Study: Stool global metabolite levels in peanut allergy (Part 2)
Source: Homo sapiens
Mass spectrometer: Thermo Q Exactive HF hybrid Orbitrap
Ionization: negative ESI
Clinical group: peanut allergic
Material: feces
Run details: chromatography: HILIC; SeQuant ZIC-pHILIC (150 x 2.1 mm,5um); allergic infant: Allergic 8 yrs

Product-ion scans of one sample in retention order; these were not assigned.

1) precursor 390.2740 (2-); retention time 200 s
strong (>30%): 390.274

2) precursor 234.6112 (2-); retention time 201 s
strong (>30%): 234.612 96.959
medium (5-30%): 79.956
weak (<5%): 95.951 329.144

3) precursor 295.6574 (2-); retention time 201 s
strong (>30%): 295.658 124.076 257.166 258.170 289.156
medium (5-30%): 290.159 120.081 125.080 423.249 467.240

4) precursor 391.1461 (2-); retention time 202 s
strong (>30%): 69.034 343.264 345.281

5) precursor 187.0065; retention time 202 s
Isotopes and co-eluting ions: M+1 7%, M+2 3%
strong (>30%): 187.007 107.049
medium (5-30%): 79.956 80.964

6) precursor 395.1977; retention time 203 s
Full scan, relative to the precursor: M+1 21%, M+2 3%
strong (>30%): 289.156 120.081 395.198 226.124 124.076 164.071
medium (5-30%): 270.114 93.034 257.166 152.071

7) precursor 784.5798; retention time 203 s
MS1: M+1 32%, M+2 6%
strong (>30%): 391.286 392.290
medium (5-30%): 784.583

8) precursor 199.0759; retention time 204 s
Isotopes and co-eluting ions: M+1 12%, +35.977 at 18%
strong (>30%): 199.076 93.034

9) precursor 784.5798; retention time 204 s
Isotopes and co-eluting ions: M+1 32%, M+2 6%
strong (>30%): 392.290 391.286
medium (5-30%): 784.583

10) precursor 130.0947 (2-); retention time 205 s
strong (>30%): 130.095
weak (<5%): 96.233 121.791 107.887 134.209 92.424 64.421

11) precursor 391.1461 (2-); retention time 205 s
strong (>30%): 343.264 69.034

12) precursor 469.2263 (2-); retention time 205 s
strong (>30%): 469.228 96.959
weak (<5%): 79.956

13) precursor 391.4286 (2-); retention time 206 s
strong (>30%): 69.034 343.265 345.281

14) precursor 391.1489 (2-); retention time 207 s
strong (>30%): 69.034 343.265

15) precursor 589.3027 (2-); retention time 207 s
strong (>30%): 589.305 120.081
medium (5-30%): 124.076 376.240 243.151 289.157 164.071 253.171 420.230 257.167

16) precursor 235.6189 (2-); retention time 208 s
strong (>30%): 235.619
medium (5-30%): 96.959
weak (<5%): 79.956 330.146 98.955 95.951

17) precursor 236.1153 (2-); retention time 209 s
strong (>30%): 236.118
medium (5-30%): 98.955 96.959
weak (<5%): 98.963 331.143 81.952 79.956

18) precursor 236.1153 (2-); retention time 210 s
strong (>30%): 236.118
medium (5-30%): 98.955 96.959
weak (<5%): 98.963 331.143 81.952 97.947 79.956

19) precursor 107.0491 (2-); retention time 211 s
strong (>30%): 107.049
weak (<5%): 123.044 95.049

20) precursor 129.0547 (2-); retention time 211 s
strong (>30%): 129.055
weak (<5%): 134.130 92.193 77.945 96.231 121.787 70.699 64.419 87.959 58.937

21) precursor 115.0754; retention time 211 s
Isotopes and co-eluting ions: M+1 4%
strong (>30%): 115.076

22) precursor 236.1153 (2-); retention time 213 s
strong (>30%): 236.118
medium (5-30%): 98.955 96.959
weak (<5%): 98.963 331.143 81.952 79.956

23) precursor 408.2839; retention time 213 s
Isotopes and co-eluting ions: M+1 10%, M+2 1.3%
strong (>30%): 408.285
weak (<5%): 69.034

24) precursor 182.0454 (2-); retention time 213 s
strong (>30%): 138.055 182.046 108.045
weak (<5%): 120.045 92.050

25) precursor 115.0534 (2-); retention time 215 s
strong (>30%): 68.995

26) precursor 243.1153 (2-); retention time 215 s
strong (>30%): 243.115
medium (5-30%): 96.959
weak (<5%): 225.113 79.956 389.271 59.013 130.086 427.217 345.138 88.039

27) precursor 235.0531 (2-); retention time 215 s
strong (>30%): 96.959
medium (5-30%): 79.956 95.951

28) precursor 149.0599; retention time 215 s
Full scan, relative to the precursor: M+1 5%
strong (>30%): 149.060
weak (<5%): 77.943

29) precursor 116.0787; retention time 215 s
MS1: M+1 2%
strong (>30%): 116.079
weak (<5%): 77.947 81.008

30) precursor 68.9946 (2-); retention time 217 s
strong (>30%): 68.995
